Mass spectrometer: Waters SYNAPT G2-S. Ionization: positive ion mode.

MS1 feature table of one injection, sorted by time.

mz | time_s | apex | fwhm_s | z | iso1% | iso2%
611.420 | 678 | 2.0e3 | 16 | 2 | 61 | -
110.071 | 678 | 7.9e2 | 249 | - | - | -
818.768 | 678 | 5.1e2 | 153 | - | - | -
360.362 | 678 | 4.5e2 | 249 | - | - | -
249.048 | 678 | 2.8e2 | 81 | - | - | -
829.719 | 678 | 2.5e2 | 20 | - | - | -
760.822 | 678 | 2.4e2 | 23 | - | - | -
113.071 | 678 | 2.2e2 | 51 | - | - | -
273.094 | 682 | 1.8e3 | 213 | - | - | -
258.279 | 682 | 8.0e2 | 177 | - | - | -
304.299 | 682 | 5.9e2 | 225 | - | - | -
231.121 | 682 | 5.6e2 | 137 | - | - | -
285.205 | 682 | 5.5e2 | 53 | - | - | -
504.845 | 682 | 4.9e2 | 144 | - | - | -
188.119 | 682 | 4.5e2 | 116 | - | - | -
471.287 | 682 | 4.5e2 | 15 | - | - | -
150.977 | 682 | 4.2e2 | 205 | - | - | -
614.810 | 682 | 4.0e2 | 80 | - | - | -
376.217 | 682 | 4.0e2 | 233 | - | - | -
273.132 | 682 | 3.7e2 | 89 | - | - | -
733.536 | 682 | 3.7e2 | 112 | - | - | -
772.615 | 682 | 3.6e2 | 32 | - | - | -
692.835 | 682 | 2.5e2 | 20 | - | - | -
493.349 | 686 | 7.6e2 | 20 | - | - | -
509.321 | 686 | 6.8e2 | 12 | - | - | -
353.207 | 686 | 4.1e2 | 96 | - | - | -
279.156 | 686 | 2.8e2 | 40 | - | - | -
152.062 | 686 | 2.7e2 | 15 | - | - | -
317.120 | 690 | 2.3e3 | 237 | - | - | -
243.120 | 690 | 1.2e3 | 242 | - | - | -
213.146 | 690 | 1.1e3 | 247 | - | - | -
152.119 | 690 | 8.7e2 | 107 | - | - | -
786.823 | 690 | 5.3e2 | 71 | - | - | -
382.316 | 690 | 5.1e2 | 60 | - | - | -
195.122 | 690 | 4.4e2 | 121 | - | - | -
359.207 | 690 | 3.1e2 | 36 | - | - | -
336.128 | 690 | 3.1e2 | 61 | - | - | -
100.076 | 690 | 2.9e2 | 48 | - | - | -
353.078 | 690 | 2.7e2 | 41 | - | - | -
269.136 | 690 | 2.5e2 | 64 | - | - | -
227.956 | 690 | 2.4e2 | 40 | - | - | -
677.437 | 693 | 1.0e3 | 15 | - | - | -
166.098 | 693 | 7.8e2 | 108 | - | - | -
245.135 | 693 | 6.5e2 | 32 | - | - | -
277.104 | 693 | 4.6e2 | 169 | - | - | -
289.068 | 693 | 4.2e2 | 208 | - | - | -
161.107 | 693 | 3.8e2 | 96 | - | - | -
302.079 | 693 | 3.7e2 | 51 | - | - | -
221.162 | 693 | 3.5e2 | 64 | - | - | -
172.112 | 693 | 3.1e2 | 137 | - | - | -
493.223 | 693 | 2.8e2 | 20 | - | - | -
389.250 | 693 | 2.4e2 | 15 | - | - | -
640.443 | 698 | 1.1e3 | 16 | - | - | -
367.152 | 698 | 7.2e2 | 23 | - | - | -
637.961 | 698 | 7.2e2 | 25 | - | - | -
383.125 | 698 | 7.0e2 | 16 | - | - | -
301.138 | 698 | 5.1e2 | 48 | - | - | -
313.235 | 698 | 4.5e2 | 84 | - | - | -
229.105 | 698 | 4.2e2 | 149 | - | - | -
287.146 | 698 | 4.2e2 | 76 | - | - | -
677.477 | 698 | 3.5e2 | 48 | - | - | -
180.068 | 698 | 2.0e2 | 23 | - | - | -
174.128 | 702 | 1.1e3 | 181 | - | - | -
162.103 | 702 | 8.5e2 | 162 | - | - | -
149.108 | 702 | 4.8e2 | 220 | - | - | -
244.922 | 702 | 4.5e2 | 64 | - | - | -
844.777 | 702 | 3.2e2 | 36 | - | - | -
740.750 | 702 | 3.2e2 | 53 | - | - | -
161.018 | 702 | 2.9e2 | 56 | - | - | -
130.159 | 702 | 2.8e2 | 40 | - | - | -
193.108 | 702 | 2.6e2 | 36 | - | - | -
789.635 | 702 | 2.5e2 | 36 | - | - | -
215.125 | 706 | 3.7e3 | 242 | - | - | -
191.129 | 706 | 3.7e2 | 197 | - | - | -
235.129 | 706 | 3.3e2 | 33 | - | - | -
203.129 | 706 | 2.9e2 | 152 | - | - | -
135.091 | 706 | 2.8e2 | 28 | - | - | -
356.191 | 706 | 2.7e2 | 44 | - | - | -
164.108 | 706 | 2.7e2 | 21 | - | - | -
454.828 | 706 | 2.7e2 | 36 | - | - | -
162.113 | 706 | 2.6e2 | 120 | - | - | -
165.049 | 706 | 2.3e2 | 56 | - | - | -
187.126 | 710 | 1.3e3 | 267 | - | - | -
485.302 | 710 | 7.8e2 | 28 | - | - | -
224.030 | 710 | 4.9e2 | 121 | - | - | -
182.190 | 710 | 3.4e2 | 51 | - | - | -
134.097 | 710 | 3.0e2 | 49 | - | - | -
231.125 | 710 | 3.0e2 | 33 | - | - | -
207.099 | 710 | 2.5e2 | 44 | - | - | -
274.097 | 710 | 2.0e2 | 20 | - | - | -
192.124 | 710 | 1.7e2 | 40 | - | - | -
230.248 | 715 | 1.4e3 | 189 | - | - | -
469.327 | 715 | 5.1e2 | 28 | - | - | -
425.133 | 715 | 4.7e2 | 28 | - | - | -
705.497 | 715 | 3.7e2 | 44 | - | - | -
303.105 | 715 | 3.6e2 | 165 | - | - | -
377.209 | 715 | 3.5e2 | 81 | - | - | -
150.090 | 715 | 3.2e2 | 33 | - | - | -
329.157 | 715 | 3.1e2 | 33 | - | - | -
803.644 | 715 | 2.8e2 | 89 | - | - | -
396.873 | 715 | 2.8e2 | 88 | - | - | -
173.106 | 715 | 2.7e2 | 25 | - | - | -
133.076 | 715 | 2.2e2 | 31 | - | - | -
388.393 | 715 | 2.1e2 | 25 | - | - | -
121.077 | 715 | 2.0e2 | 36 | - | - | -
400.819 | 715 | 1.7e2 | 31 | - | - | -
631.111 | 718 | 3.6e3 | 16 | - | - | -
357.146 | 718 | 1.6e3 | 31 | - | - | -
633.107 | 718 | 1.4e3 | 16 | - | - | -
157.084 | 718 | 4.5e2 | 48 | - | - | -
165.139 | 718 | 3.9e2 | 127 | - | - | -
167.118 | 718 | 3.8e2 | 124 | - | - | -
691.487 | 718 | 3.0e2 | 68 | - | - | -
192.113 | 718 | 3.0e2 | 40 | - | - | -
262.111 | 718 | 2.9e2 | 28 | - | - | -
291.154 | 718 | 2.5e2 | 33 | - | - | -
316.180 | 718 | 2.4e2 | 48 | - | - | -
399.304 | 718 | 2.3e2 | 40 | - | - | -
445.165 | 718 | 2.3e2 | 92 | - | - | -
435.167 | 718 | 1.9e2 | 41 | - | - | -
705.130 | 721 | 2.5e3 | 20 | 1 | 68 | 51
233.078 | 721 | 1.1e3 | 209 | - | - | -
271.152 | 721 | 1.0e3 | 89 | - | - | -
373.120 | 721 | 1.0e3 | 33 | - | - | -
271.188 | 721 | 9.8e2 | 177 | - | - | -
200.865 | 721 | 4.8e2 | 51 | - | - | -
817.668 | 721 | 3.4e2 | 31 | - | - | -
369.298 | 721 | 3.2e2 | 51 | - | - | -
377.176 | 721 | 3.0e2 | 33 | - | - | -
154.097 | 721 | 2.8e2 | 40 | - | - | -
164.082 | 721 | 2.3e2 | 48 | - | - | -
204.150 | 721 | 1.9e2 | 25 | - | - | -
405.172 | 726 | 7.8e2 | 189 | - | - | -
218.108 | 726 | 7.3e2 | 242 | - | - | -
274.873 | 726 | 5.6e2 | 124 | - | - | -
175.098 | 726 | 4.7e2 | 64 | - | - | -
286.950 | 726 | 4.4e2 | 97 | - | - | -
166.109 | 726 | 4.0e2 | 61 | - | - | -
168.114 | 726 | 3.5e2 | 140 | - | - | -
438.852 | 726 | 3.1e2 | 20 | - | - | -
705.511 | 726 | 3.0e2 | 31 | - | - | -
593.219 | 726 | 2.9e2 | 44 | - | - | -
614.807 | 726 | 2.7e2 | 60 | - | - | -
463.869 | 726 | 2.6e2 | 28 | - | - | -
243.928 | 726 | 2.5e2 | 23 | - | - | -
414.273 | 726 | 2.2e2 | 40 | - | - | -
122.072 | 726 | 2.2e2 | 36 | - | - | -
136.076 | 726 | 2.1e2 | 28 | - | - | -
279.093 | 730 | 1.6e3 | 258 | - | - | -
354.284 | 730 | 9.5e2 | 137 | - | - | -
285.203 | 730 | 7.3e2 | 77 | - | - | -
831.680 | 730 | 4.5e2 | 60 | - | - | -
163.123 | 730 | 3.7e2 | 185 | - | - | -
557.093 | 730 | 3.0e2 | 56 | - | - | -
227.955 | 730 | 2.8e2 | 25 | - | - | -
207.123 | 730 | 2.4e2 | 56 | - | - | -
192.175 | 730 | 2.3e2 | 40 | - | - | -
452.829 | 734 | 5.4e2 | 40 | - | - | -
194.129 | 734 | 3.7e2 | 117 | - | - | -
178.159 | 734 | 3.5e2 | 157 | - | - | -
358.152 | 734 | 3.0e2 | 28 | - | - | -
244.123 | 734 | 2.4e2 | 40 | - | - | -
137.108 | 738 | 9.5e2 | 233 | - | - | -
514.873 | 738 | 8.6e2 | 192 | - | - | -
355.152 | 738 | 6.5e2 | 23 | - | - | -
125.071 | 738 | 6.2e2 | 116 | - | - | -
421.147 | 738 | 4.8e2 | 129 | - | - | -
139.087 | 738 | 4.7e2 | 238 | - | - | -
333.334 | 738 | 4.3e2 | 116 | - | - | -
283.224 | 738 | 4.0e2 | 92 | - | - | -
120.081 | 738 | 3.1e2 | 84 | - | - | -
152.022 | 738 | 2.8e2 | 43 | - | - | -
127.087 | 738 | 2.8e2 | 61 | - | - | -
171.063 | 738 | 2.6e2 | 36 | - | - | -
409.270 | 738 | 2.5e2 | 44 | - | - | -
726.778 | 738 | 2.3e2 | 72 | - | - | -
389.096 | 738 | 2.1e2 | 35 | - | - | -
123.092 | 743 | 1.6e3 | 222 | - | - | -
130.065 | 743 | 5.7e2 | 225 | - | - | -
452.834 | 743 | 5.3e2 | 20 | - | - | -
165.102 | 743 | 3.7e2 | 149 | - | - | -
274.098 | 743 | 3.6e2 | 28 | - | - | -
259.078 | 743 | 2.9e2 | 40 | - | - | -
166.134 | 743 | 2.9e2 | 84 | - | - | -
382.113 | 743 | 2.6e2 | 41 | - | - | -
252.875 | 743 | 2.4e2 | 20 | - | - | -
658.789 | 743 | 2.4e2 | 81 | - | - | -
179.118 | 746 | 4.4e2 | 96 | - | - | -
292.073 | 746 | 4.0e2 | 92 | - | - | -
172.154 | 746 | 3.3e2 | 56 | - | - | -
261.147 | 746 | 2.5e2 | 28 | - | - | -
710.804 | 746 | 2.2e2 | 68 | - | - | -
701.408 | 749 | 3.3e3 | 12 | - | - | -
663.451 | 749 | 1.6e3 | 15 | - | - | -
150.128 | 749 | 5.5e2 | 233 | - | - | -
152.063 | 749 | 2.8e2 | 56 | - | - | -
130.160 | 749 | 2.4e2 | 20 | - | - | -
245.099 | 754 | 1.2e3 | 233 | - | - | -
377.120 | 754 | 5.6e2 | 169 | - | - | -
250.177 | 754 | 3.1e2 | 69 | - | - | -
174.103 | 754 | 3.0e2 | 92 | - | - | -
241.179 | 754 | 2.3e2 | 33 | - | - | -
327.380 | 754 | 2.2e2 | 51 | - | - | -
122.097 | 758 | 1.9e3 | 213 | - | - | -
125.108 | 758 | 1.4e3 | 233 | - | - | -
125.091 | 758 | 8.7e2 | 165 | - | - | -
215.089 | 758 | 7.7e2 | 225 | - | - | -
333.094 | 758 | 6.8e2 | 202 | - | - | -
177.113 | 758 | 5.1e2 | 69 | - | - | -
302.078 | 758 | 4.5e2 | 25 | - | - | -
761.590 | 758 | 3.2e2 | 36 | - | - | -
250.182 | 758 | 2.6e2 | 35 | - | - | -
299.183 | 758 | 2.4e2 | 104 | - | - | -
787.582 | 762 | 8.7e2 | 20 | 1 | 36 | -
381.109 | 762 | 7.4e2 | 233 | - | - | -
174.083 | 762 | 6.5e2 | 81 | - | - | -
421.232 | 762 | 5.3e2 | 69 | - | - | -
139.123 | 762 | 5.0e2 | 101 | - | - | -
789.594 | 762 | 4.6e2 | 36 | - | - | -
134.071 | 762 | 4.4e2 | 254 | - | - | -
181.109 | 762 | 4.1e2 | 28 | - | - | -
284.331 | 762 | 3.9e2 | 23 | - | - | -
134.097 | 762 | 3.4e2 | 41 | - | - | -
362.148 | 762 | 2.9e2 | 81 | - | - | -
349.183 | 762 | 2.8e2 | 36 | - | - | -
771.607 | 766 | 4.2e2 | 28 | - | - | -
155.154 | 766 | 3.9e2 | 64 | - | - | -
229.070 | 766 | 3.7e2 | 77 | - | - | -
398.240 | 766 | 3.4e2 | 84 | - | - | -
817.661 | 766 | 3.1e2 | 25 | - | - | -
399.249 | 766 | 2.9e2 | 92 | - | - | -
218.128 | 766 | 2.6e2 | 28 | - | - | -
141.984 | 766 | 1.9e2 | 64 | - | - | -
273.167 | 771 | 2.9e3 | 245 | - | - | -
758.220 | 771 | 1.5e3 | 41 | 1 | 71 | 74
201.073 | 771 | 1.3e3 | 254 | - | - | -
190.134 | 771 | 4.8e2 | 136 | - | - | -
333.151 | 771 | 4.3e2 | 101 | - | - | -
156.081 | 771 | 3.5e2 | 177 | - | - | -
727.504 | 771 | 2.6e2 | 20 | - | - | -
111.092 | 774 | 8.7e2 | 200 | - | - | -
350.255 | 774 | 7.1e2 | 56 | - | - | -
175.133 | 774 | 7.1e2 | 92 | - | - | -
282.223 | 774 | 5.9e2 | 35 | - | - | -
571.320 | 774 | 4.2e2 | 16 | - | - | -
705.505 | 774 | 3.9e2 | 36 | - | - | -
184.112 | 774 | 3.6e2 | 116 | - | - | -
133.076 | 774 | 3.3e2 | 44 | - | - | -
232.171 | 774 | 2.8e2 | 33 | - | - | -
533.218 | 774 | 2.5e2 | 33 | - | - | -
125.083 | 778 | 2.6e3 | 222 | - | - | -
199.180 | 778 | 1.5e3 | 262 | - | - | -
174.128 | 778 | 1.2e3 | 84 | - | - | -
138.103 | 778 | 1.1e3 | 225 | - | - | -
429.239 | 778 | 1.1e3 | 49 | - | - | -
779.150 | 778 | 7.3e2 | 40 | 1 | 63 | 86
780.154 | 778 | 6.7e2 | 28 | - | - | -
255.121 | 778 | 5.1e2 | 225 | - | - | -
189.052 | 778 | 4.3e2 | 105 | - | - | -
280.097 | 778 | 4.2e2 | 120 | - | - | -
178.134 | 778 | 3.6e2 | 205 | - | - | -
339.157 | 778 | 2.9e2 | 23 | - | - | -
182.190 | 778 | 2.8e2 | 36 | - | - | -
356.190 | 778 | 2.1e2 | 36 | - | - | -
158.189 | 778 | 2.1e2 | 31 | - | - | -
162.103 | 782 | 8.8e2 | 33 | - | - | -
123.941 | 782 | 7.3e2 | 33 | - | - | -
164.118 | 782 | 6.5e2 | 104 | - | - | -
107.967 | 782 | 5.7e2 | 25 | - | - | -
164.143 | 782 | 4.3e2 | 145 | - | - | -
382.315 | 782 | 3.9e2 | 36 | - | - | -
135.092 | 782 | 3.4e2 | 51 | - | - | -
610.183 | 786 | 1.1e3 | 28 | - | - | -
233.078 | 786 | 7.2e2 | 40 | - | - | -
148.112 | 786 | 4.2e2 | 41 | - | - | -
531.864 | 786 | 3.7e2 | 28 | - | - | -
817.671 | 786 | 3.5e2 | 25 | - | - | -
102.128 | 790 | 3.6e3 | 17 | - | - | -
436.858 | 790 | 1.6e3 | 25 | - | - | -
248.870 | 790 | 1.2e3 | 21 | - | - | -
112.896 | 790 | 8.7e2 | 134 | - | - | -
250.868 | 790 | 6.1e2 | 56 | - | - | -
243.941 | 790 | 6.0e2 | 21 | - | - | -
488.869 | 790 | 5.3e2 | 20 | - | - | -
264.845 | 790 | 4.3e2 | 149 | - | - | -
379.916 | 790 | 4.0e2 | 21 | - | - | -
479.849 | 790 | 3.8e2 | 64 | - | - | -
259.151 | 790 | 3.7e2 | 25 | - | - | -
768.759 | 790 | 3.7e2 | 40 | - | - | -
489.193 | 790 | 3.2e2 | 37 | - | - | -
394.873 | 794 | 3.5e3 | 13 | - | - | -
194.118 | 794 | 2.9e3 | 17 | 1 | 16 | -
483.177 | 794 | 2.3e3 | 13 | - | - | -
144.982 | 794 | 2.1e3 | 172 | - | - | -
232.897 | 794 | 2.1e3 | 105 | - | - | -
368.871 | 794 | 1.7e3 | 17 | - | - | -
105.954 | 794 | 1.7e3 | 132 | - | - | -
213.110 | 794 | 1.6e3 | 242 | - | - | -
165.113 | 794 | 1.4e3 | 25 | - | - | -
750.780 | 794 | 1.3e3 | 13 | - | - | -
148.087 | 794 | 1.2e3 | 245 | - | - | -
274.873 | 794 | 1.1e3 | 17 | - | - | -
146.981 | 794 | 1.1e3 | 40 | - | - | -
463.874 | 794 | 1.1e3 | 17 | - | - | -
100.112 | 794 | 1.1e3 | 17 | - | - | -
776.790 | 794 | 1.1e3 | 17 | - | - | -
234.894 | 794 | 1.0e3 | 21 | - | - | -
190.911 | 794 | 8.7e2 | 21 | - | - | -
588.806 | 794 | 7.1e2 | 13 | - | - | -
371.162 | 794 | 6.6e2 | 17 | - | - | -
290.073 | 794 | 6.5e2 | 56 | - | - | -
370.869 | 794 | 6.3e2 | 17 | - | - | -
520.818 | 794 | 6.2e2 | 21 | - | - | -
766.760 | 794 | 5.8e2 | 21 | - | - | -
808.743 | 794 | 5.3e2 | 25 | - | - | -
426.828 | 794 | 4.8e2 | 17 | - | - | -
114.893 | 794 | 4.8e2 | 109 | - | - | -
574.828 | 794 | 4.6e2 | 21 | - | - | -
429.318 | 794 | 4.4e2 | 36 | - | - | -
227.124 | 794 | 4.3e2 | 77 | - | - | -
386.842 | 794 | 3.9e2 | 145 | - | - | -
399.306 | 794 | 2.4e2 | 32 | - | - | -
158.096 | 799 | 1.7e3 | 185 | - | - | -
271.167 | 799 | 1.3e3 | 12 | - | - | -
144.081 | 799 | 1.1e3 | 91 | - | - | -
231.123 | 799 | 1.0e3 | 20 | - | - | -
121.039 | 799 | 1.0e3 | 17 | - | - | -
247.166 | 802 | 2.4e3 | 12 | - | - | -
465.171 | 802 | 8.2e2 | 28 | - | - | -
130.958 | 806 | 2.3e3 | 12 | - | - | -
109.969 | 806 | 2.0e3 | 20 | - | - | -
122.964 | 806 | 1.6e3 | 20 | - | - | -
133.064 | 806 | 1.1e3 | 20 | - | - | -
238.885 | 806 | 5.7e2 | 28 | - | - | -
184.885 | 811 | 2.4e3 | 16 | - | - | -
156.891 | 811 | 2.2e3 | 16 | - | - | -
108.962 | 811 | 1.9e3 | 16 | - | - | -
241.884 | 811 | 1.5e3 | 16 | - | - | -
213.889 | 811 | 1.5e3 | 16 | - | - | -
197.917 | 811 | 1.4e3 | 13 | - | - | -
225.912 | 811 | 8.4e2 | 16 | - | - | -
121.958 | 811 | 6.8e2 | 20 | - | - | -
115.979 | 811 | 4.8e2 | 39 | - | - | -
151.950 | 814 | 5.4e2 | 32 | - | - | -
123.955 | 814 | 2.8e2 | 21 | - | - | -
112.980 | 814 | 2.6e2 | 36 | - | - | -
199.180 | 819 | 3.5e2 | 31 | - | - | -
111.969 | 822 | 1.1e3 | 44 | - | - | -
230.890 | 822 | 1.1e3 | 36 | - | - | -
295.835 | 822 | 3.6e2 | 28 | - | - | -
258.885 | 827 | 8.3e2 | 23 | - | - | -
219.898 | 827 | 8.2e2 | 51 | - | - | -
135.993 | 827 | 7.5e2 | 60 | - | - | -
201.927 | 827 | 3.9e2 | 15 | - | - | -
211.933 | 827 | 3.8e2 | 47 | - | - | -
185.892 | 827 | 3.8e2 | 41 | - | - | -
226.393 | 827 | 3.8e2 | 47 | - | - | -
146.951 | 827 | 3.3e2 | 36 | - | - | -
172.409 | 827 | 3.2e2 | 28 | - | - | -
173.869 | 827 | 3.2e2 | 32 | - | - | -
210.926 | 827 | 3.1e2 | 39 | - | - | -
412.766 | 827 | 2.7e2 | 47 | - | - | -
150.947 | 827 | 2.0e2 | 28 | - | - | -
158.961 | 830 | 3.0e3 | 55 | - | - | -
142.966 | 830 | 2.8e3 | 44 | - | - | -
262.857 | 830 | 1.9e3 | 44 | - | - | -
131.951 | 830 | 1.8e3 | 31 | - | - | -
172.977 | 830 | 1.7e3 | 36 | - | - | -
192.923 | 830 | 1.4e3 | 44 | - | - | -
303.883 | 830 | 7.7e2 | 44 | - | - | -
219.930 | 830 | 6.8e2 | 23 | - | - | -
136.463 | 830 | 6.3e2 | 31 | - | - | -
385.841 | 830 | 6.3e2 | 32 | - | - | -
127.979 | 830 | 6.1e2 | 36 | - | - | -
173.931 | 830 | 6.0e2 | 52 | - | - | -
210.407 | 830 | 5.5e2 | 28 | - | - | -
145.930 | 830 | 4.4e2 | 51 | - | - | -
453.784 | 830 | 4.3e2 | 39 | - | - | -
246.862 | 830 | 3.6e2 | 36 | - | - | -
293.855 | 830 | 3.6e2 | 47 | - | - | -
240.893 | 830 | 3.4e2 | 23 | - | - | -
206.949 | 830 | 3.3e2 | 44 | - | - | -
129.981 | 830 | 3.3e2 | 24 | - | - | -
154.990 | 830 | 2.8e2 | 16 | - | - | -
219.414 | 830 | 2.5e2 | 23 | - | - | -
226.891 | 830 | 2.4e2 | 36 | - | - | -
140.971 | 830 | 2.3e2 | 28 | - | - | -
408.788 | 830 | 2.2e2 | 43 | - | - | -
325.870 | 830 | 2.0e2 | 16 | - | - | -
212.400 | 830 | 2.0e2 | 31 | - | - | -
127.458 | 830 | 1.9e2 | 23 | - | - | -
117.935 | 834 | 3.1e3 | 51 | - | - | -
275.888 | 834 | 1.5e3 | 36 | - | - | -
218.867 | 834 | 8.9e2 | 28 | - | - | -
348.887 | 834 | 5.8e2 | 32 | - | - | -
168.918 | 834 | 4.7e2 | 39 | - | - | -
185.929 | 834 | 4.7e2 | 28 | - | - | -
149.955 | 834 | 4.6e2 | 36 | - | - | -
361.822 | 834 | 3.9e2 | 28 | - | - | -
196.411 | 834 | 3.7e2 | 47 | - | - | -
